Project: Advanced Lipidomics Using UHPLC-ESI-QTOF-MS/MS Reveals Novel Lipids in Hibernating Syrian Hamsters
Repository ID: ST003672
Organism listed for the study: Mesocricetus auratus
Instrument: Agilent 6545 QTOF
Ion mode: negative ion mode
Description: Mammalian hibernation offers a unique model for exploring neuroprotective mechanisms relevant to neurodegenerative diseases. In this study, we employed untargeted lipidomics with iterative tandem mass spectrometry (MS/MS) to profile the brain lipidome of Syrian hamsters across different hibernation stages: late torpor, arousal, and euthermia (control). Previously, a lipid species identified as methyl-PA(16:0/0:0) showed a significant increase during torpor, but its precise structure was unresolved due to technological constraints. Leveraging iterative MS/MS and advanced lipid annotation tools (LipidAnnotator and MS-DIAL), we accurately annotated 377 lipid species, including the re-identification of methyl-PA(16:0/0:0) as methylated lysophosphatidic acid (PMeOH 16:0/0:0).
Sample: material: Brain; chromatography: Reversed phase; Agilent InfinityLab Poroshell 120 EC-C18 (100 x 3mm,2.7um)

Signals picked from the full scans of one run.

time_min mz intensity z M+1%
6.73 517.298 6.3e2 - -
6.73 638.537 5.9e2 - -
6.74 793.512 1.2e3 1 50
6.75 172.830 6.8e2 - -
6.76 654.530 9.3e2 - -
6.77 176.949 7.1e2 - -
6.77 657.504 5.9e2 - -
6.77 782.532 7.7e2 - -
6.79 809.518 2.8e3 - -
6.80 810.521 1.3e3 - -
6.81 824.555 2.5e3 1 42
6.81 673.480 3.0e3 - -
6.82 228.938 6.9e2 - -
6.82 669.530 1.1e3 - -
6.82 439.320 6.4e2 - -
6.84 674.484 1.3e3 1 25
6.84 403.357 7.3e2 - -
6.84 182.970 6.5e2 - -
6.85 735.496 9.3e2 1 47
6.86 832.560 1.9e3 1 60
6.87 101.967 1.0e3 - -
6.87 124.966 6.4e2 - -
6.89 352.998 5.8e2 - -
6.89 116.972 7.1e2 - -
6.89 345.015 6.4e2 - -
6.90 143.991 9.1e2 - -
6.90 79.965 6.0e2 - -
6.92 636.520 1.1e3 - -
6.92 639.492 6.2e2 - -
6.94 999.539 6.5e2 - -
6.95 850.572 6.1e2 - -
6.96 917.535 1.1e3 1 56
6.96 723.496 1.5e3 1 50
6.96 780.517 5.9e2 - -
6.97 996.009 2.6e3 - -
6.98 909.549 2.2e3 1 53
6.98 858.576 9.0e2 1 48
6.98 695.546 6.6e2 - -
7.00 146.967 8.5e2 - -
7.02 468.281 1.6e3 - -
7.03 168.972 2.3e3 - -
7.03 236.078 2.2e3 - -
7.04 98.939 8.2e2 - -
7.05 102.965 6.7e2 - -
7.05 711.496 6.4e2 - -
7.05 496.438 5.8e2 - -
7.06 890.563 9.2e2 1 48
7.07 721.502 1.7e3 - -
7.07 142.020 6.4e2 - -
7.07 809.509 1.9e3 1 44
7.08 722.505 7.4e2 - -
7.09 167.976 8.4e2 - -
7.09 545.452 5.8e2 - -
7.09 508.473 7.2e2 - -
7.10 571.468 2.4e3 1 39
7.10 544.449 9.7e2 - -
7.11 225.160 2.1e3 - -
7.11 383.316 5.8e2 - -
7.12 185.154 6.1e2 - -
7.13 622.466 6.4e2 - -
7.13 861.548 2.5e3 1 49
7.15 213.058 7.4e2 - -
7.16 468.281 1.6e3 - -
7.16 257.239 1.2e3 - -
7.16 102.931 6.3e2 - -
7.16 782.531 6.2e2 - -
7.16 271.227 5.9e2 - -
7.17 699.495 1.7e3 1 51
7.17 983.018 7.9e2 - -
7.17 131.034 7.7e2 - -
7.17 241.216 1.4e3 - -
7.17 269.212 8.4e2 - -
7.17 843.584 3.5e3 1 50
7.18 410.279 1.0e3 - -
7.18 279.232 6.7e2 - -
7.18 529.462 8.7e2 - -
7.18 408.283 6.6e2 - -
7.19 459.326 2.6e3 - -
7.19 845.589 6.0e2 - -
7.19 787.574 7.1e2 1 76
7.19 512.353 6.7e2 - -
7.19 497.360 1.8e3 1 37
7.20 925.586 2.0e3 - -
7.20 763.586 1.5e3 - -
7.20 496.363 1.1e3 - -
7.20 1007.589 1.0e3 1 60
7.21 693.530 8.1e2 1 44
7.22 1049.555 1.5e3 1 61
7.22 983.014 8.7e2 - -
7.22 1131.561 7.8e2 1 62
7.22 711.541 6.6e2 - -
7.22 738.624 6.0e2 - -
7.22 967.552 3.0e3 1 60
7.22 673.480 2.1e3 1 46
7.23 347.011 1.8e3 - -
7.23 829.520 1.5e3 1 58
7.23 859.513 1.3e3 1 55
7.23 926.589 1.1e3 - -
7.23 737.537 7.4e2 1 59
7.23 511.017 2.3e3 - -
7.23 365.267 7.0e2 - -
7.23 889.562 6.7e2 - -
7.23 993.528 6.5e2 1 67
7.23 741.595 6.3e2 - -
7.24 593.020 1.6e3 1 27
7.24 393.373 1.1e3 - -
7.24 911.524 1.0e3 1 50
7.24 717.010 6.6e2 - -
7.24 764.617 6.4e2 - -
7.24 1089.591 6.2e2 - -
7.24 799.012 5.9e2 - -
7.24 387.026 2.3e3 - -
7.24 675.022 1.1e3 - -
7.24 492.969 9.5e2 - -
7.24 183.005 9.1e2 - -
7.24 698.964 6.7e2 - -
7.25 821.537 2.5e3 - -
7.25 481.323 2.4e3 - -
7.25 429.014 1.1e3 - -
7.25 306.218 1.1e3 - -
7.25 96.960 9.8e2 - -
7.25 182.970 7.2e2 - -
7.25 172.002 6.3e2 - -
7.26 507.354 2.2e3 - -
7.26 265.147 1.9e3 - -
7.26 660.470 1.0e3 1 27
7.26 410.967 7.5e2 - -
7.26 319.231 2.5e3 1 24
7.26 149.979 1.8e3 - -
7.26 742.538 1.2e3 - -
7.26 309.172 9.8e2 - -
7.26 928.550 8.1e2 - -
7.26 656.975 8.0e2 - -
7.26 150.998 7.7e2 - -
7.26 574.972 7.4e2 - -
7.26 635.007 7.0e2 - -
7.26 337.235 6.4e2 - -
7.26 148.983 5.9e2 - -
7.27 123.969 2.0e3 - -
7.27 469.028 1.7e3 - -
7.27 305.022 1.7e3 - -
7.27 822.545 1.4e3 1 38
7.27 65.002 1.3e3 - -
7.27 172.998 1.1e3 - -
7.27 561.349 8.8e2 - -
7.27 419.302 8.0e2 - -
7.27 786.501 6.5e2 - -
7.27 297.152 2.6e3 - -
7.27 84.011 1.8e3 - -
7.27 659.466 1.7e3 - -
7.27 775.510 1.3e3 - -
7.27 452.356 1.3e3 - -
7.27 846.547 1.1e3 1 50
7.27 223.019 1.0e3 - -
7.27 508.356 9.8e2 - -
7.27 485.272 8.0e2 - -
7.27 489.375 7.5e2 - -
7.27 800.587 6.9e2 - -
7.27 863.570 6.6e2 - -
7.28 818.533 3.1e3 1 49
7.28 920.612 7.2e2 1 68
7.28 119.924 1.8e3 - -
7.28 735.496 1.5e3 1 44
7.28 581.393 1.0e3 - -
7.28 743.541 9.4e2 - -
7.28 785.497 9.3e2 - -
7.28 489.318 8.2e2 - -
7.28 353.202 6.7e2 - -
7.28 1044.458 6.0e2 - -
7.29 776.542 2.6e3 1 46
7.29 803.563 2.5e3 1 51
7.29 740.567 2.3e3 1 55
7.29 1102.518 2.1e3 - -
7.29 711.496 1.6e3 1 51
7.29 1184.521 1.4e3 - -
7.29 124.966 1.1e3 - -
7.29 533.359 9.9e2 1 43
7.29 306.995 7.4e2 - -
7.29 482.323 7.2e2 - -
7.29 929.554 6.2e2 - -
7.29 1208.464 6.2e2 - -
7.30 744.518 2.1e3 1 40
7.30 292.202 1.3e3 - -
7.30 499.356 1.2e3 - -
7.30 99.023 1.1e3 - -
7.30 806.576 9.2e2 1 61
7.30 826.583 2.1e3 1 48
7.30 521.368 7.2e2 - -
7.30 1028.502 6.4e2 - -
7.30 786.570 6.2e2 - -
7.30 825.584 5.9e2 - -
7.31 1103.522 1.3e3 1 35
7.31 523.331 1.1e3 - -
7.31 1185.523 7.5e2 1 41
7.31 1266.522 6.0e2 1 76
7.32 1020.516 3.3e3 1 55
7.32 940.518 1.2e3 1 35
7.33 864.497 2.1e3 - -
7.33 421.297 6.4e2 - -
7.34 878.492 7.2e2 1 65
